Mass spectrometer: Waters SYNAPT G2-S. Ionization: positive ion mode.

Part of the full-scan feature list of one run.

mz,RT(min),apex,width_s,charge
487.179,3.28,7.2e2,24,-
225.042,3.36,2.3e3,33,-
437.103,3.36,1.8e3,28,-
161.059,3.36,1.8e3,24,-
229.140,3.36,1.7e3,25,-
316.210,3.36,1.6e3,15,-
307.149,3.36,1.1e3,37,-
179.105,3.36,7.4e2,85,-
141.018,3.36,4.1e2,28,-
407.202,3.42,1.8e3,17,-
195.100,3.48,2.1e3,25,-
177.090,3.48,2.0e3,25,-
359.128,3.48,1.9e3,12,-
275.127,3.48,1.1e3,28,-
152.031,3.48,1.1e3,20,-
210.111,3.48,7.7e2,37,-
191.932,3.48,4.8e2,36,-
239.956,3.48,3.2e2,36,-
326.194,3.56,1.9e3,28,-
394.196,3.56,1.1e3,32,-
321.165,3.56,8.9e2,45,-
259.095,3.56,8.0e2,20,-
295.150,3.62,2.2e3,28,-
113.986,3.62,1.7e3,24,-
477.133,3.62,1.3e3,28,-
469.173,3.62,8.5e2,21,-
247.129,3.62,8.4e2,25,-
297.113,3.62,8.2e2,33,-
200.051,3.62,7.1e2,21,-
569.252,3.62,6.8e2,35,-
307.115,3.62,4.8e2,25,-
273.112,3.69,2.4e3,17,-
543.142,3.69,2.0e3,28,-
167.106,3.69,1.4e3,25,-
145.028,3.69,9.4e2,25,-
369.113,3.69,8.6e2,40,-
483.144,3.75,2.4e3,28,-
423.126,3.75,1.8e3,40,-
193.121,3.75,1.8e3,16,-
136.931,3.75,1.2e3,109,-
